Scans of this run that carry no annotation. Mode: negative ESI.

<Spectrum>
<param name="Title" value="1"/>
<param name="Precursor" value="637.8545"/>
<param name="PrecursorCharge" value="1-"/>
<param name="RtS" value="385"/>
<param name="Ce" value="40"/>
<moz>78.959 201.072 202.079 203.087 295.811 313.820 521.867 539.878</moz>
<abundance>4 52 100 91 8 15 5 21</abundance>
</Spectrum>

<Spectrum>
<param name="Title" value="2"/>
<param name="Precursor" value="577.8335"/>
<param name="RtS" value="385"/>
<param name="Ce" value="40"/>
<moz>78.959 201.026 201.071 202.054 202.079 203.087 233.854 351.774 398.897 534.832</moz>
<abundance>8 4 45 5 100 94 10 6 4 5</abundance>
</Spectrum>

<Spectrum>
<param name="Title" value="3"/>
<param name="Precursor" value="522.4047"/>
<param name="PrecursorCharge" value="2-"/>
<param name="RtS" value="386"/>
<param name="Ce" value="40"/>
<moz>78.959 96.970 111.020 158.926 201.071 202.079 203.087 211.002 323.030 433.766</moz>
<abundance>72 13 15 12 48 100 80 9 21 6</abundance>
</Spectrum>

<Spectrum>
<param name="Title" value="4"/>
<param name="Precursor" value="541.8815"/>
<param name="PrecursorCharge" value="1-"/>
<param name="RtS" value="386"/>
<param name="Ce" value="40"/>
<moz>78.959 111.020 201.071 202.079 203.087 295.810 313.820 315.822 523.873 541.883</moz>
<abundance>23 5 48 100 96 5 5 6 12 6</abundance>
</Spectrum>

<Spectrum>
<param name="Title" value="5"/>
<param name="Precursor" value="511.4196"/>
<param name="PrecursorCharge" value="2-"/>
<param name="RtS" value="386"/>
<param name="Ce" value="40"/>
<moz>78.959 158.925 201.071 202.079 203.087 295.810 313.821 402.994 482.960 521.868</moz>
<abundance>27 31 50 100 87 10 10 16 8 9</abundance>
</Spectrum>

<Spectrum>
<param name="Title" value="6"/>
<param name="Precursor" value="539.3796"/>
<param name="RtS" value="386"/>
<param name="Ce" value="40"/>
<moz>78.959 201.072 202.079 203.087 233.854 294.812 295.809 312.822 313.820 521.869</moz>
<abundance>59 34 72 62 32 62 53 30 100 84</abundance>
</Spectrum>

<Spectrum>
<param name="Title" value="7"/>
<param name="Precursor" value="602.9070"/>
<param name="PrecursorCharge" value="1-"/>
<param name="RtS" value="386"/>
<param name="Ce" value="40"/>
<moz>78.959 198.905 201.072 202.079 203.087 260.862 278.871 298.805 504.929 542.885</moz>
<abundance>8 6 55 100 79 4 14 3 10 8</abundance>
</Spectrum>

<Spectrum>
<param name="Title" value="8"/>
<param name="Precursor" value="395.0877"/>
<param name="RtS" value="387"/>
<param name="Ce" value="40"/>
<moz>78.959 79.958 80.965 124.007 165.035 201.071 202.079 203.087 280.870 294.077</moz>
<abundance>10 6 13 12 8 50 100 94 17 22</abundance>
</Spectrum>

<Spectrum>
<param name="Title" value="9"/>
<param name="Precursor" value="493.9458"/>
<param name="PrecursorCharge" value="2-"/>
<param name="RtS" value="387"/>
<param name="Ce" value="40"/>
<moz>78.959 111.021 158.926 201.072 202.079 203.087 278.872 402.995</moz>
<abundance>12 4 7 46 100 92 7 5</abundance>
</Spectrum>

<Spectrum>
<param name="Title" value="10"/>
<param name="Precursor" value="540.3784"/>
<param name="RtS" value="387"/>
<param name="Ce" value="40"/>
<moz>78.959 201.071 202.079 203.087 233.853 258.850 295.809 313.820 409.841 521.869</moz>
<abundance>44 49 97 89 26 19 56 100 14 77</abundance>
</Spectrum>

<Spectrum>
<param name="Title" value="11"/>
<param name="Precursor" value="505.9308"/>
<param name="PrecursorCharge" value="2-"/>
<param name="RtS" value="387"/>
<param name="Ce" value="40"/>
<moz>78.959 158.925 176.936 201.071 202.079 203.087 279.874 408.013</moz>
<abundance>26 40 3 61 100 99 4 6</abundance>
</Spectrum>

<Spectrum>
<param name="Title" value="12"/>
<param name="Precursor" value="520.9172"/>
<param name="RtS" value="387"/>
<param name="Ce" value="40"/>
<moz>78.959 111.020 158.926 201.072 202.079 203.087 422.936</moz>
<abundance>7 4 8 46 100 93 3</abundance>
</Spectrum>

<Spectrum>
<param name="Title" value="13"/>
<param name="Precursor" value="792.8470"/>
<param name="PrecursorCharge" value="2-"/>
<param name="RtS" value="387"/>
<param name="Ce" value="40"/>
<moz>78.959 158.926 201.071 202.054 202.079 203.087 402.992</moz>
<abundance>4 3 51 4 100 94 4</abundance>
</Spectrum>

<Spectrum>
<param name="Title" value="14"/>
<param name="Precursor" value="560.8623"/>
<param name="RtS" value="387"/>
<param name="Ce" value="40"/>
<moz>78.959 201.071 202.053 202.079 203.087 219.082 232.856 334.804 517.857</moz>
<abundance>4 49 3 100 97 3 4 3 3</abundance>
</Spectrum>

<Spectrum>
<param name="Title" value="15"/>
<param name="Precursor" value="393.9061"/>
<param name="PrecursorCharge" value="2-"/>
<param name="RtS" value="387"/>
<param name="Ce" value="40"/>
<moz>78.959 87.009 111.009 111.020 201.071 202.054 202.079 203.087 279.873 393.908</moz>
<abundance>18 5 4 5 55 4 100 96 13 4</abundance>
</Spectrum>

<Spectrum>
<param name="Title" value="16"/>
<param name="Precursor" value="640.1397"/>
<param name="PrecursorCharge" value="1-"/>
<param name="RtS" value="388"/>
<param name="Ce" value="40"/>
<moz>96.960 201.072 202.079 202.104 203.087 553.112 640.140</moz>
<abundance>8 48 100 3 95 5 22</abundance>
</Spectrum>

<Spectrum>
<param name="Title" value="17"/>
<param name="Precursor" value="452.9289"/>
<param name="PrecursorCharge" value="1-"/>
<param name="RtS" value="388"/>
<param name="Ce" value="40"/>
<moz>78.959 178.885 179.892 196.895 201.072 202.054 202.079 203.087</moz>
<abundance>8 9 4 21 49 4 100 95</abundance>
</Spectrum>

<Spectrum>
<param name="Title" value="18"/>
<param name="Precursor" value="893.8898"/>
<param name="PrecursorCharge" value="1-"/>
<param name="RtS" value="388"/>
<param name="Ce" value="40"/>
<moz>201.072 202.079 203.087 295.812 313.820 471.879 569.857</moz>
<abundance>51 100 98 3 5 3 4</abundance>
</Spectrum>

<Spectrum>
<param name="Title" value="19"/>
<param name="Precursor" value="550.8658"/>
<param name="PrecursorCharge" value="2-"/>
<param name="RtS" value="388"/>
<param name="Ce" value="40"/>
<moz>78.959 111.020 201.071 202.079 203.087</moz>
<abundance>9 3 53 100 93</abundance>
</Spectrum>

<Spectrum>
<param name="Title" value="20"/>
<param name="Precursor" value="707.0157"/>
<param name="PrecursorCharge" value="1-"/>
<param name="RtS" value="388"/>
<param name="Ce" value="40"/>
<moz>78.959 96.970 201.072 202.054 202.079 203.087 223.002 241.012 255.028 353.004</moz>
<abundance>19 15 54 4 100 99 4 7 6 36</abundance>
</Spectrum>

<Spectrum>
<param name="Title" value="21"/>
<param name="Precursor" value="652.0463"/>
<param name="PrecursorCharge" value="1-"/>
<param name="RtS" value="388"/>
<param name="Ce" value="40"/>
<moz>78.959 96.970 158.926 201.072 202.054 202.079 203.087 304.985 652.046</moz>
<abundance>17 4 6 51 4 100 96 4 4</abundance>
</Spectrum>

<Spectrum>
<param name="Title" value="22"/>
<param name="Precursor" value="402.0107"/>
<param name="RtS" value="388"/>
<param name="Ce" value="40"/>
<moz>78.959 158.925 201.071 202.079 202.103 203.087</moz>
<abundance>13 5 50 100 4 93</abundance>
</Spectrum>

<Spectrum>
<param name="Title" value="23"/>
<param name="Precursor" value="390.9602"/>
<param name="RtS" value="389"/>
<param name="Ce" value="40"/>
<moz>78.959 96.970 110.985 201.071 202.079 203.087 255.028 273.039 358.933 390.960</moz>
<abundance>21 3 9 46 100 100 5 8 4 13</abundance>
</Spectrum>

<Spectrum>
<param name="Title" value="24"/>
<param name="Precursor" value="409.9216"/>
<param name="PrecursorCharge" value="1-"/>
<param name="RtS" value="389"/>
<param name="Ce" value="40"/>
<moz>78.959 201.071 202.079 202.103 203.087 217.858 409.921</moz>
<abundance>8 56 100 3 96 8 8</abundance>
</Spectrum>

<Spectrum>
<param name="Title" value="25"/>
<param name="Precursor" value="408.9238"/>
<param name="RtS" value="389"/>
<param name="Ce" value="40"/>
<moz>78.959 164.889 201.072 202.079 203.087 216.861 219.081 250.866 264.883 408.926</moz>
<abundance>14 6 50 100 81 9 4 4 6 6</abundance>
</Spectrum>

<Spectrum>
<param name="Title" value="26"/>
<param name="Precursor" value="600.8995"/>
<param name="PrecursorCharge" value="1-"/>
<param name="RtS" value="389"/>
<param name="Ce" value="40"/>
<moz>78.959 201.071 202.079 203.087 216.862 231.960 278.926 314.818 408.922 540.879</moz>
<abundance>7 53 100 89 6 3 3 4 15 6</abundance>
</Spectrum>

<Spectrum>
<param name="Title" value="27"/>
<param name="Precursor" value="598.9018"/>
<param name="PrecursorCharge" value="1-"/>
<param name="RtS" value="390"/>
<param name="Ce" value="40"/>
<moz>78.959 201.072 202.079 203.087 294.811 312.825 538.883</moz>
<abundance>4 46 100 89 8 6 6</abundance>
</Spectrum>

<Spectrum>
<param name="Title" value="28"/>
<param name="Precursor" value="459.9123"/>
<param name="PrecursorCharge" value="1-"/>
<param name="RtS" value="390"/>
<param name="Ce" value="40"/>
<moz>78.959 201.072 202.079 203.087 217.859 233.855 251.865 258.850 416.910 459.914</moz>
<abundance>9 46 100 99 4 11 5 4 5 7</abundance>
</Spectrum>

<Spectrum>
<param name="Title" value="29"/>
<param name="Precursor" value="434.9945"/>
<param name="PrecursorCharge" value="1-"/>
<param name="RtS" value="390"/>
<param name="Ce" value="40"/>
<moz>78.959 198.906 201.071 202.079 203.087 240.916 374.974 392.986 404.752</moz>
<abundance>7 4 53 100 91 6 6 8 3</abundance>
</Spectrum>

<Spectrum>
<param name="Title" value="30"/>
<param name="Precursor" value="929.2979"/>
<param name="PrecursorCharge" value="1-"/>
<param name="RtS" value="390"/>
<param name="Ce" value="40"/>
<moz>59.014 71.014 179.056 187.041 201.071 202.079 203.087</moz>
<abundance>6 3 4 3 42 100 85</abundance>
</Spectrum>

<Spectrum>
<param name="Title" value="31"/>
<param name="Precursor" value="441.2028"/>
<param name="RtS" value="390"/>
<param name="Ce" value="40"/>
<moz>78.959 158.926 201.071 202.079 203.087 243.166 315.684 441.204</moz>
<abundance>10 3 54 100 98 3 3 35</abundance>
</Spectrum>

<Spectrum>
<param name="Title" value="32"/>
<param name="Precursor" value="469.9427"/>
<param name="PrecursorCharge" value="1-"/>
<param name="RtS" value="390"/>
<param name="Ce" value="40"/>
<moz>78.959 201.071 202.079 203.087 217.859 350.332 409.926</moz>
<abundance>6 40 100 83 5 3 9</abundance>
</Spectrum>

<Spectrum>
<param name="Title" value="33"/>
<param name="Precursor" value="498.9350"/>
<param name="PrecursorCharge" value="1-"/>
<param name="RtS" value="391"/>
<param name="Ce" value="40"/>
<moz>78.959 201.071 202.054 202.079 203.087 219.081 233.855 366.893 480.924 498.935</moz>
<abundance>23 51 4 100 97 4 4 8 9 32</abundance>
</Spectrum>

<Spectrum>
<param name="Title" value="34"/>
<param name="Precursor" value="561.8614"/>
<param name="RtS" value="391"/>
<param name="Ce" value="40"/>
<moz>78.959 201.071 202.079 203.087 294.812 312.820 370.415</moz>
<abundance>7 47 100 98 6 4 3</abundance>
</Spectrum>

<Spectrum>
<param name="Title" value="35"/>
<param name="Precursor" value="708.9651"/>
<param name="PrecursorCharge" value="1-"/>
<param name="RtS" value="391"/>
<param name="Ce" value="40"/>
<moz>67.100 78.959 145.103 201.071 202.079 203.087 233.854 687.113 690.960</moz>
<abundance>3 7 3 45 100 95 6 3 5</abundance>
</Spectrum>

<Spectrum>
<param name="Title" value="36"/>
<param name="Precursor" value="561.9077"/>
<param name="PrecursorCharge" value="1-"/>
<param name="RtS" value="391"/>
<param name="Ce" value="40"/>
<moz>78.959 201.072 202.079 203.087 232.859 294.811 312.823 543.897</moz>
<abundance>8 46 100 88 4 7 4 5</abundance>
</Spectrum>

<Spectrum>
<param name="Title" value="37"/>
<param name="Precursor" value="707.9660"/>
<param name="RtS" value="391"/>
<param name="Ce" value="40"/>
<moz>201.071 202.079 203.087 232.857 234.182 250.866 294.810 534.705 689.956</moz>
<abundance>46 100 90 3 3 3 3 3 8</abundance>
</Spectrum>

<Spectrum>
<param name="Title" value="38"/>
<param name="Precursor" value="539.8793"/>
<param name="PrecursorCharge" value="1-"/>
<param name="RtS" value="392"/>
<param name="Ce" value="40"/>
<moz>78.960 201.071 202.079 203.087 233.855 258.849 295.810 313.819 521.863 539.882</moz>
<abundance>10 50 100 84 6 6 12 17 16 15</abundance>
</Spectrum>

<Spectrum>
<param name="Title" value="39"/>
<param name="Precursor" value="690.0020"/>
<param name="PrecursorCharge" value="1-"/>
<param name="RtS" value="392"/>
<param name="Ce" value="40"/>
<moz>78.959 201.071 202.079 203.087 233.952 362.990 497.931 690.006</moz>
<abundance>13 57 100 100 5 3 5 7</abundance>
</Spectrum>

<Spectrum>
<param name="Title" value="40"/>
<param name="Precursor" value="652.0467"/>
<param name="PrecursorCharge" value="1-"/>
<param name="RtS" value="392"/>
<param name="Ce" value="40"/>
<moz>78.959 158.926 164.042 201.071 202.079 203.087</moz>
<abundance>15 3 3 52 100 92</abundance>
</Spectrum>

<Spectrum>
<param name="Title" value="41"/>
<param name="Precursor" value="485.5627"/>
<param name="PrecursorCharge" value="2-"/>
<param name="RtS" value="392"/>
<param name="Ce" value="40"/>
<moz>201.071 202.079 203.087</moz>
<abundance>49 100 94</abundance>
</Spectrum>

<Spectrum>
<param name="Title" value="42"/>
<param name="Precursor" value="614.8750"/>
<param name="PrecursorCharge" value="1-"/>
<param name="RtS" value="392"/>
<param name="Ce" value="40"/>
<moz>78.959 201.071 202.079 203.087 555.861 573.864</moz>
<abundance>4 45 100 88 5 4</abundance>
</Spectrum>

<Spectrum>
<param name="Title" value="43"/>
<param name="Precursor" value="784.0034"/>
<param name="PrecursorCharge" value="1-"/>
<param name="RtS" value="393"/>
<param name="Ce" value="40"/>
<moz>55.977 201.071 202.079 203.087 203.111 233.951 696.672 723.981</moz>
<abundance>3 42 100 86 4 3 3 4</abundance>
</Spectrum>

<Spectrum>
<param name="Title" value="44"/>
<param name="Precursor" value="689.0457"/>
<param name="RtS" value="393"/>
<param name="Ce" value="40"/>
<moz>78.959 201.072 202.054 202.079 203.087 232.956 383.978</moz>
<abundance>4 42 4 100 76 6 11</abundance>
</Spectrum>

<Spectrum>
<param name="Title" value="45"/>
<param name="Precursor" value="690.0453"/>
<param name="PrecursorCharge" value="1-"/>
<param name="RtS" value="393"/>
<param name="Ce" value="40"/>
<moz>78.959 158.925 201.072 202.079 203.087 233.952 340.252 362.997 416.952 497.938</moz>
<abundance>13 4 55 100 87 10 3 5 3 5</abundance>
</Spectrum>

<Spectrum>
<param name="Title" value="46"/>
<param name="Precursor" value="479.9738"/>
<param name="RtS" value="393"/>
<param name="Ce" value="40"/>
<moz>78.959 187.158 201.072 202.054 202.079 202.103 203.087 211.001 362.053 479.971</moz>
<abundance>17 3 39 4 100 4 79 4 5 7</abundance>
</Spectrum>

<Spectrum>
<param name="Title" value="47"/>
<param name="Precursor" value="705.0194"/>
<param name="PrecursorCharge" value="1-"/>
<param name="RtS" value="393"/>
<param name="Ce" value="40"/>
<moz>115.912 129.131 184.236 184.933 201.071 202.079 203.087 232.954 320.326 399.951</moz>
<abundance>3 4 3 4 46 100 95 7 3 7</abundance>
</Spectrum>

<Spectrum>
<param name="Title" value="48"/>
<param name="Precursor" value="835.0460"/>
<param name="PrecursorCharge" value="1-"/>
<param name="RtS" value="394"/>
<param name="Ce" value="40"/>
<moz>59.045 65.044 119.113 201.071 202.079 203.087 338.259 361.996 387.244</moz>
<abundance>3 3 3 53 99 100 4 4 3</abundance>
</Spectrum>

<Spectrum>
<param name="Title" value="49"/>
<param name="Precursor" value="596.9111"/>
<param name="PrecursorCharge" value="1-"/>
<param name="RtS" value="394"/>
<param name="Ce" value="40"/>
<moz>201.071 202.079 203.087</moz>
<abundance>45 100 94</abundance>
</Spectrum>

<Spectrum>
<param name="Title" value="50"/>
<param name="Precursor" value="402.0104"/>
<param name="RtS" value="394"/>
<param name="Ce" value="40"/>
<moz>78.959 158.927 178.946 201.071 202.079 203.087 402.015</moz>
<abundance>19 5 3 53 100 85 5</abundance>
</Spectrum>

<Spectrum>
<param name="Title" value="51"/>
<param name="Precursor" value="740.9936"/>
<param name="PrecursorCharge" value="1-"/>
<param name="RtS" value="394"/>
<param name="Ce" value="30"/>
<moz>201.072 202.054 202.079 203.087</moz>
<abundance>46 4 100 95</abundance>
</Spectrum>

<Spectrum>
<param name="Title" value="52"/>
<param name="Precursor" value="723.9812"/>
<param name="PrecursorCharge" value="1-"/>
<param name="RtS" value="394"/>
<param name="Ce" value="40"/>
<moz>201.071 202.079 203.087</moz>
<abundance>44 100 88</abundance>
</Spectrum>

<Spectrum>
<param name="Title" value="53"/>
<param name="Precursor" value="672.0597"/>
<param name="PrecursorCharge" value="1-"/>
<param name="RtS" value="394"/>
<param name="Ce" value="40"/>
<moz>201.071 202.079 203.087</moz>
<abundance>50 100 99</abundance>
</Spectrum>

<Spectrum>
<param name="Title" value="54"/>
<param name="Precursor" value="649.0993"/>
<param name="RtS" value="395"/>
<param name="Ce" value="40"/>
<moz>183.019 201.072 202.054 202.079 203.087 252.040 342.019 344.032 649.099</moz>
<abundance>3 51 4 100 88 4 5 5 4</abundance>
</Spectrum>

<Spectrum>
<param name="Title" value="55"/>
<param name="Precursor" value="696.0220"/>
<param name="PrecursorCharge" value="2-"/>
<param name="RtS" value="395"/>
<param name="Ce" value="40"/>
<moz>201.071 202.079 203.087 232.954 233.952</moz>
<abundance>48 98 100 4 8</abundance>
</Spectrum>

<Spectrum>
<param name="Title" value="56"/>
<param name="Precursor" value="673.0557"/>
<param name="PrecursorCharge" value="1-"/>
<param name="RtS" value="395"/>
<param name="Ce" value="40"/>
<moz>201.071 202.079 202.103 203.087</moz>
<abundance>55 100 3 93</abundance>
</Spectrum>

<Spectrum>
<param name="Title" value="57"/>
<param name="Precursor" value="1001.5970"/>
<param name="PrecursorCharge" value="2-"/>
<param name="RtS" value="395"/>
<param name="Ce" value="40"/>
<moz>128.035 143.046 201.071 202.079 202.104 203.087 306.077 611.144</moz>
<abundance>4 4 54 100 3 99 5 4</abundance>
</Spectrum>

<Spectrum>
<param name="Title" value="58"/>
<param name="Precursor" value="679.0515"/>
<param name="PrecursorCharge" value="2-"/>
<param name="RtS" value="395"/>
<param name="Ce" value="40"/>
<moz>201.072 202.079 203.087 232.955 233.952</moz>
<abundance>50 100 91 6 8</abundance>
</Spectrum>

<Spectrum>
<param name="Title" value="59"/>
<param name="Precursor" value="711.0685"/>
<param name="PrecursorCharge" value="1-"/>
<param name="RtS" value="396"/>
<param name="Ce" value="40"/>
<moz>201.071 202.079 203.087 226.960 309.996</moz>
<abundance>53 100 98 3 14</abundance>
</Spectrum>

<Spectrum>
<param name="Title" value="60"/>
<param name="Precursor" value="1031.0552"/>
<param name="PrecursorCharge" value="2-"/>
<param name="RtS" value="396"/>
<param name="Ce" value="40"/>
<moz>201.071 202.079 203.087 233.952</moz>
<abundance>49 100 96 3</abundance>
</Spectrum>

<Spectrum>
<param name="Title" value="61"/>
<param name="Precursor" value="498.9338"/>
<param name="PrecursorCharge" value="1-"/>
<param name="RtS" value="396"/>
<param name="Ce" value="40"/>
<moz>78.959 201.071 202.079 203.087 498.935</moz>
<abundance>5 41 100 90 5</abundance>
</Spectrum>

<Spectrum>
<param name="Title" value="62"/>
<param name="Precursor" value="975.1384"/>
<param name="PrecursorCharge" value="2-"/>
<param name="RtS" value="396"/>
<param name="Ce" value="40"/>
<moz>201.071 202.079 203.087</moz>
<abundance>56 95 100</abundance>
</Spectrum>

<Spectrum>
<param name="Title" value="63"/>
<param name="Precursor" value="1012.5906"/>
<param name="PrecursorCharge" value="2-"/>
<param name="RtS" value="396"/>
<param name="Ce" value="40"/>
<moz>201.071 202.079 202.104 203.087</moz>
<abundance>49 100 3 99</abundance>
</Spectrum>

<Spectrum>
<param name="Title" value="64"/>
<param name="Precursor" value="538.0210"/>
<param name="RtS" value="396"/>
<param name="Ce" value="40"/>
<moz>115.911 184.932 201.071 202.079 203.087 216.971 232.954 359.981 361.998</moz>
<abundance>5 7 46 97 100 7 13 4 4</abundance>
</Spectrum>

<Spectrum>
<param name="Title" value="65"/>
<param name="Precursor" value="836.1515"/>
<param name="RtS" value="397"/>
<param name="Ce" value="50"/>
<moz>201.071 202.079 203.087 291.878</moz>
<abundance>46 100 81 3</abundance>
</Spectrum>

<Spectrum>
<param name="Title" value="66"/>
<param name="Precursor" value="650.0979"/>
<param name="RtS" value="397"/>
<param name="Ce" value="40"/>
<moz>111.933 128.035 201.071 202.079 203.087 232.954 343.020 344.035 345.035 650.100</moz>
<abundance>3 5 49 100 91 4 3 3 4 6</abundance>
</Spectrum>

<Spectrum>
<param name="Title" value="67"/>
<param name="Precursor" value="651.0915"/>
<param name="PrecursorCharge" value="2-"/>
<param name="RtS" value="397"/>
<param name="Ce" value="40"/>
<moz>95.682 128.036 201.071 202.079 203.087 344.022 346.027 651.101</moz>
<abundance>4 4 49 100 82 4 3 8</abundance>
</Spectrum>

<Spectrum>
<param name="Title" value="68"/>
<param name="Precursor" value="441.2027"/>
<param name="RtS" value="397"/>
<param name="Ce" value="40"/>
<moz>58.908 78.959 158.926 201.072 202.079 203.087 241.792 254.156 408.433 441.203</moz>
<abundance>3 12 6 52 100 92 3 5 4 64</abundance>
</Spectrum>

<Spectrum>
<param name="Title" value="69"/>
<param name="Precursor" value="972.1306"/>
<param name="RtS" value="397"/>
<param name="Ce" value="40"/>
<moz>201.071 202.054 202.079 203.087 232.953 667.067</moz>
<abundance>47 5 100 87 5 6</abundance>
</Spectrum>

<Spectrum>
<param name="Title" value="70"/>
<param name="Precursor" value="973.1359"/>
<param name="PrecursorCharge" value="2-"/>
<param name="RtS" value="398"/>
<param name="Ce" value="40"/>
<moz>80.958 171.456 201.072 202.079 203.087 232.956 233.952 337.793 353.466 668.054</moz>
<abundance>3 3 50 100 100 4 5 3 4 4</abundance>
</Spectrum>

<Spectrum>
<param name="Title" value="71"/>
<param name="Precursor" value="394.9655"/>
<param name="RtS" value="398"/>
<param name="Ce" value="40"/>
<moz>123.886 186.967 201.071 202.079 203.087 231.937 263.979 265.924 329.007 385.382</moz>
<abundance>12 5 52 100 94 11 3 22 7 3</abundance>
</Spectrum>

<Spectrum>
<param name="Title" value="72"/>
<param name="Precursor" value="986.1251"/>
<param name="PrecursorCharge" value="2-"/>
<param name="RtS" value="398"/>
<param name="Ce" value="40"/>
<moz>56.049 63.301 75.780 132.960 201.071 202.079 203.087 696.022 908.976 1731.872</moz>
<abundance>3 3 3 3 46 100 89 3 3 4</abundance>
</Spectrum>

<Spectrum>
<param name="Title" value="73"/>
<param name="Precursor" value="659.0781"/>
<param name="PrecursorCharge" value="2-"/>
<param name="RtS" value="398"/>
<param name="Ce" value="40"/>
<moz>108.318 177.292 201.071 202.079 203.087 606.788</moz>
<abundance>4 3 51 100 90 3</abundance>
</Spectrum>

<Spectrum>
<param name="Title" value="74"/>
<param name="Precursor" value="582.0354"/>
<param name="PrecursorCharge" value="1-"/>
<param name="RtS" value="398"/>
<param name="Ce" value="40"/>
<moz>78.959 96.970 111.020 158.925 201.072 202.079 203.087 258.001 402.995 582.037</moz>
<abundance>28 5 5 16 48 100 96 5 7 6</abundance>
</Spectrum>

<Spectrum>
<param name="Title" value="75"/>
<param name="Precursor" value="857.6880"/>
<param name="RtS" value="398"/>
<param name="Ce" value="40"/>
<moz>201.072 202.079 203.087 362.915 390.958 774.044</moz>
<abundance>45 100 92 3 3 3</abundance>
</Spectrum>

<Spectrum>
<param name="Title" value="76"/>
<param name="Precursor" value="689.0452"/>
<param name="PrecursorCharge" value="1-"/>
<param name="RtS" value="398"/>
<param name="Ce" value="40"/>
<moz>201.071 202.079 203.087 233.952 362.993 384.978 416.952</moz>
<abundance>48 100 88 18 6 4 4</abundance>
</Spectrum>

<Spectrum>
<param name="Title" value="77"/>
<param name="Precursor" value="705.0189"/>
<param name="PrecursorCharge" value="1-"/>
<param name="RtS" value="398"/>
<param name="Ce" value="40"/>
<moz>201.072 202.079 203.087 219.082 233.952 362.993 400.955 628.025</moz>
<abundance>52 100 90 3 9 10 3 4</abundance>
</Spectrum>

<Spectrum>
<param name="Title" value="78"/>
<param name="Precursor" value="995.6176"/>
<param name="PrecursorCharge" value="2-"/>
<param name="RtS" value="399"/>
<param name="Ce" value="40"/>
<moz>61.780 86.523 201.071 202.079 203.087 448.065 606.797 767.325 1052.275 1604.755</moz>
<abundance>3 3 46 100 100 3 3 4 3 4</abundance>
</Spectrum>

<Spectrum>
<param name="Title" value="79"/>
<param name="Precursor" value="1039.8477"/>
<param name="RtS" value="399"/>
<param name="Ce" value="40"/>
<moz>72.009 178.858 201.071 202.079 203.032 203.087 749.701 975.699</moz>
<abundance>3 3 49 100 4 89 3 4</abundance>
</Spectrum>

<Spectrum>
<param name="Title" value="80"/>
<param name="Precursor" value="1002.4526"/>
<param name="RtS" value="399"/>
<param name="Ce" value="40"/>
<moz>78.885 128.036 143.047 201.071 202.079 203.087 232.953 233.952 306.079 602.305</moz>
<abundance>3 5 8 46 100 97 5 6 9 3</abundance>
</Spectrum>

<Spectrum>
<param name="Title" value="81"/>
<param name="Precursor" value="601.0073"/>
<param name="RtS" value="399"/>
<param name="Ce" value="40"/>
<moz>78.959 96.970 201.072 202.079 203.053 203.087 312.950 424.975</moz>
<abundance>17 4 44 100 3 84 8 18</abundance>
</Spectrum>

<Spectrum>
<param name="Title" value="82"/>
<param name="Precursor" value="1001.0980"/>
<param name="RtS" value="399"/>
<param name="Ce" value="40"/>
<moz>51.031 56.066 102.917 201.071 201.094 202.079 203.087 287.021 420.734 561.205</moz>
<abundance>4 4 3 58 6 100 100 3 3 4</abundance>
</Spectrum>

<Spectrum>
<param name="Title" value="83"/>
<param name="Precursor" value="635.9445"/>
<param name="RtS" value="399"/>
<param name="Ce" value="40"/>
<moz>78.959 129.847 144.034 201.072 202.079 203.087 233.854 275.863 397.404 635.940</moz>
<abundance>6 4 3 52 97 100 8 3 4 15</abundance>
</Spectrum>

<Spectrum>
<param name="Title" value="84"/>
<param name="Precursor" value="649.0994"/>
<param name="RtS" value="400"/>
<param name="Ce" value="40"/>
<moz>128.036 183.017 201.071 202.079 203.087 252.039 310.045 342.016 344.033 649.099</moz>
<abundance>7 15 44 100 84 16 15 23 24 24</abundance>
</Spectrum>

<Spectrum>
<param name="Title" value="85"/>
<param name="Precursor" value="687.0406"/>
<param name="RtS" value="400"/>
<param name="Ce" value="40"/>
<moz>184.933 194.121 201.072 202.055 202.079 203.087 233.952 281.026 380.094 622.678</moz>
<abundance>4 3 43 6 100 93 9 4 3 4</abundance>
</Spectrum>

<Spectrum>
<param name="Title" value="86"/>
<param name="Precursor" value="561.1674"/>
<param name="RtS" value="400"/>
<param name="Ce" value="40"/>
<moz>57.045 75.894 99.951 107.947 128.036 201.072 202.079 203.087 335.320 561.171</moz>
<abundance>4 3 3 4 10 47 100 91 3 4</abundance>
</Spectrum>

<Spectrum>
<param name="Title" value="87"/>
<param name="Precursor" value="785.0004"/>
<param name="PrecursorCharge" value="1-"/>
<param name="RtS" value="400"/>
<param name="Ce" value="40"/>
<moz>115.849 201.071 202.079 203.050 203.087 233.952 507.018 511.016 724.983 764.663</moz>
<abundance>3 41 100 3 79 12 3 3 10 3</abundance>
</Spectrum>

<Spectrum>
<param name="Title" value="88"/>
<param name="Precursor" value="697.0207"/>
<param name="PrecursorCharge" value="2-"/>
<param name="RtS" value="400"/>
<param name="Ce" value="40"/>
<moz>63.974 104.741 201.071 202.079 203.087 232.955 233.952 293.877 362.994 500.205</moz>
<abundance>4 3 48 100 92 6 15 3 8 3</abundance>
</Spectrum>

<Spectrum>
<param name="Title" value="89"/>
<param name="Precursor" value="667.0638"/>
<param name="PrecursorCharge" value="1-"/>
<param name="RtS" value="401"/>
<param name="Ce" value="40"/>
<moz>116.909 201.072 202.079 203.087 232.954 233.952 265.924 361.996 362.995 394.967</moz>
<abundance>12 23 49 45 20 100 12 12 74 10</abundance>
</Spectrum>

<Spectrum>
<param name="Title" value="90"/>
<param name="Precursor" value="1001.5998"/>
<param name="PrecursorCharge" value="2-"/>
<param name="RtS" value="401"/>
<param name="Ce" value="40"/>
<moz>68.372 74.672 128.036 201.071 202.079 203.087 233.953 611.140 686.960 1300.132</moz>
<abundance>4 4 4 37 100 93 7 4 4 4</abundance>
</Spectrum>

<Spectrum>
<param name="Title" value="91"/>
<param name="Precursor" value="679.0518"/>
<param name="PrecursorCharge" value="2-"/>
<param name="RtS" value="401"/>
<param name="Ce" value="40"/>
<moz>69.966 201.071 202.079 203.087 232.953 233.952 322.664 362.995 668.060 690.050</moz>
<abundance>3 49 100 90 5 16 4 5 5 5</abundance>
</Spectrum>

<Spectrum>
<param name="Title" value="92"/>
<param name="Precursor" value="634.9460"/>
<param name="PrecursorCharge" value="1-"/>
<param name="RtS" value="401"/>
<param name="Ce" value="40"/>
<moz>78.959 201.071 202.079 203.087 216.861 232.857 250.867 458.911 504.482 634.948</moz>
<abundance>8 42 97 100 5 4 5 5 4 20</abundance>
</Spectrum>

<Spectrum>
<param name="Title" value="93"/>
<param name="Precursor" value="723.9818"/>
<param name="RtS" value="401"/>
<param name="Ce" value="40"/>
<moz>66.005 138.030 201.072 202.079 203.087 219.082 232.954 362.991 670.947</moz>
<abundance>3 3 41 100 82 3 3 5 4</abundance>
</Spectrum>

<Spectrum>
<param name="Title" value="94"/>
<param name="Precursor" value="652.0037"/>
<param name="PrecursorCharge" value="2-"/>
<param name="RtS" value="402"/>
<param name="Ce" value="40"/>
<moz>113.614 137.710 201.072 202.079 202.103 203.087 256.082 788.491</moz>
<abundance>3 3 44 100 4 73 3 4</abundance>
</Spectrum>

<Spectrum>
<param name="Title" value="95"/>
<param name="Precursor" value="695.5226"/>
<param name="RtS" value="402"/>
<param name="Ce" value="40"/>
<moz>201.072 202.079 203.087 232.957 233.952 656.610</moz>
<abundance>44 100 90 4 5 3</abundance>
</Spectrum>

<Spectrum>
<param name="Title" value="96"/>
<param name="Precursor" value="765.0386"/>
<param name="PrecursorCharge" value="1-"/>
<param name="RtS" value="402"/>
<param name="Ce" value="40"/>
<moz>201.072 202.079 203.087</moz>
<abundance>48 100 85</abundance>
</Spectrum>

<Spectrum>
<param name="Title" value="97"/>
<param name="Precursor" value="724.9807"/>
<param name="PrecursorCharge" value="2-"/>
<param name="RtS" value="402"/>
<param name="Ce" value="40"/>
<moz>143.445 201.071 202.079 203.087 215.394 233.953 419.913 441.028</moz>
<abundance>3 49 100 95 3 7 3 3</abundance>
</Spectrum>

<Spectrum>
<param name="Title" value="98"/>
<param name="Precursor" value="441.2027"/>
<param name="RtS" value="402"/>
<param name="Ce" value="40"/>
<moz>78.959 173.225 201.071 202.079 203.087 254.157 280.172 359.903 423.017 441.201</moz>
<abundance>5 3 47 100 93 5 3 4 4 53</abundance>
</Spectrum>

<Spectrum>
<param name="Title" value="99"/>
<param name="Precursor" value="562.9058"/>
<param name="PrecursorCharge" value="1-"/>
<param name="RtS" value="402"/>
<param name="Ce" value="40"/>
<moz>78.959 201.072 202.079 203.087 233.855 295.809 313.817 544.895 562.905</moz>
<abundance>4 42 100 88 4 4 13 10 4</abundance>
</Spectrum>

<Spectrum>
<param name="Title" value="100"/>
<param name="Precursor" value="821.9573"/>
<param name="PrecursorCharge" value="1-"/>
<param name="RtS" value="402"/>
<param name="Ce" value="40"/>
<moz>201.071 202.054 202.079 203.087</moz>
<abundance>50 4 100 79</abundance>
</Spectrum>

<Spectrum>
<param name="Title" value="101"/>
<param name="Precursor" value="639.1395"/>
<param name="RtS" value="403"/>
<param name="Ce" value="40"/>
<moz>201.031 201.072 202.054 202.079 203.087</moz>
<abundance>4 50 5 100 94</abundance>
</Spectrum>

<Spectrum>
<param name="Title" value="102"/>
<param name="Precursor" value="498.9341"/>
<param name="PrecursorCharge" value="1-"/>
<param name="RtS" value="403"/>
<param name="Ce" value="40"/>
<moz>78.959 201.027 201.071 202.079 203.087 203.111 498.930</moz>
<abundance>8 5 43 100 90 4 6</abundance>
</Spectrum>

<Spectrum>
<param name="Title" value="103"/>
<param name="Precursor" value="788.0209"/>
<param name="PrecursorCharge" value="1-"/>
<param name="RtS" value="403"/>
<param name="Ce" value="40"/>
<moz>201.071 202.079 203.087 233.950</moz>
<abundance>44 100 85 4</abundance>
</Spectrum>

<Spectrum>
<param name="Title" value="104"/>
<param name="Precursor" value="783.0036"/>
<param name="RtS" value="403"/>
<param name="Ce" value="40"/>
<moz>198.807 201.071 202.079 203.087</moz>
<abundance>3 49 100 96</abundance>
</Spectrum>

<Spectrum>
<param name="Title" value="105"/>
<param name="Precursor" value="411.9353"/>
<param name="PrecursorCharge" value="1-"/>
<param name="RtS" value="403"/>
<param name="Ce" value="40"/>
<moz>59.014 201.071 202.054 202.079 203.087 235.975</moz>
<abundance>19 39 4 100 84 6</abundance>
</Spectrum>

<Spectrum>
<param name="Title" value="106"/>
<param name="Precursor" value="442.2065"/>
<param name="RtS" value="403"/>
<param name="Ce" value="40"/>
<moz>78.959 150.043 158.926 201.072 202.079 203.053 203.087 344.040 442.206</moz>
<abundance>34 8 21 39 100 3 82 6 17</abundance>
</Spectrum>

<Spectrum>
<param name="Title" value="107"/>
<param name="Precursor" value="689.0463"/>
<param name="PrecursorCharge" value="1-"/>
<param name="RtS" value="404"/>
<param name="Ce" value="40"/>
<moz>201.071 202.079 203.087 233.951 362.995</moz>
<abundance>50 100 84 16 5</abundance>
</Spectrum>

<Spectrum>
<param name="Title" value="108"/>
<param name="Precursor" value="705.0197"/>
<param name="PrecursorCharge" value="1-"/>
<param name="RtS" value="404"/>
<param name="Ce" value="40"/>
<moz>201.071 202.079 203.087 233.952 256.851 362.993</moz>
<abundance>49 100 93 11 3 3</abundance>
</Spectrum>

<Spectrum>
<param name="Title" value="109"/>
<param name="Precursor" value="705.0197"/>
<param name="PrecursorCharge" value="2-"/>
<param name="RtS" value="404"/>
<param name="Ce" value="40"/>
<moz>201.072 202.079 203.087 594.016</moz>
<abundance>42 100 86 3</abundance>
</Spectrum>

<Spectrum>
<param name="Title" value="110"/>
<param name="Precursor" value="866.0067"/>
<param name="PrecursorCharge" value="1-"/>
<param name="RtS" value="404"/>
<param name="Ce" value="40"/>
<moz>201.071 202.079 203.087</moz>
<abundance>49 100 86</abundance>
</Spectrum>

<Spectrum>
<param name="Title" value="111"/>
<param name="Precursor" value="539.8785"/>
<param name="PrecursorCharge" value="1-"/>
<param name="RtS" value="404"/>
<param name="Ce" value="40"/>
<moz>130.941 201.071 202.079 203.087 305.940 349.914</moz>
<abundance>3 54 100 98 3 4</abundance>
</Spectrum>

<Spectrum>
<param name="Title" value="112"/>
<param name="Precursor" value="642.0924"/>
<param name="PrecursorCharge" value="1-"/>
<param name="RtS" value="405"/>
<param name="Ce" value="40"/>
<moz>201.030 201.071 202.079 203.087 407.154</moz>
<abundance>4 61 100 96 3</abundance>
</Spectrum>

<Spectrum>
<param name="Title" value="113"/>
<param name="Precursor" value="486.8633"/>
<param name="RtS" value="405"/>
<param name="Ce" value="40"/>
<moz>52.062 59.901 201.071 202.079 203.087</moz>
<abundance>3 4 43 100 94</abundance>
</Spectrum>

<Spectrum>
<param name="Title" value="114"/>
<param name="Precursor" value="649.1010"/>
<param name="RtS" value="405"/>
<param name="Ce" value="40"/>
<moz>73.905 201.036 201.072 202.079 203.087 370.901 512.130 649.094</moz>
<abundance>3 3 52 100 96 3 3 4</abundance>
</Spectrum>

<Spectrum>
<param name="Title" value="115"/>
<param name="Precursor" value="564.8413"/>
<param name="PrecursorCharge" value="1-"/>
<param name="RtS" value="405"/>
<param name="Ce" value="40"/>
<moz>91.944 201.072 202.054 202.079 203.087 321.029 533.874</moz>
<abundance>3 48 5 100 98 3 3</abundance>
</Spectrum>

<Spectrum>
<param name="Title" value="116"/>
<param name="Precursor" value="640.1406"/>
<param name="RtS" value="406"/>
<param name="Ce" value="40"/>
<moz>58.064 59.014 96.961 201.072 202.054 202.079 203.087 213.102 640.140</moz>
<abundance>3 4 3 39 3 100 97 3 8</abundance>
</Spectrum>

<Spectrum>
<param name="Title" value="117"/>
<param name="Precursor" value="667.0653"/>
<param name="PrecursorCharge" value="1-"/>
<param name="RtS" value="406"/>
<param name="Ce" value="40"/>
<moz>186.969 199.965 201.071 202.079 203.087 232.954 233.952 265.923 362.995 394.967</moz>
<abundance>5 5 41 100 89 9 55 6 42 5</abundance>
</Spectrum>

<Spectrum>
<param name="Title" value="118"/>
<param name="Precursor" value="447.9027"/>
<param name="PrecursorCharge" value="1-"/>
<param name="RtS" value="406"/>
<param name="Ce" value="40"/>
<moz>193.791 201.071 202.079 203.087 363.884</moz>
<abundance>3 51 98 100 4</abundance>
</Spectrum>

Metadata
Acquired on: Thermo Orbitrap Exploris 120
Sample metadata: run type: pooled QC; material: Colon; chromatography: HILIC; Premier ZHILIC column (2.1 × 100 mm, 1.7 μm)
Dataset: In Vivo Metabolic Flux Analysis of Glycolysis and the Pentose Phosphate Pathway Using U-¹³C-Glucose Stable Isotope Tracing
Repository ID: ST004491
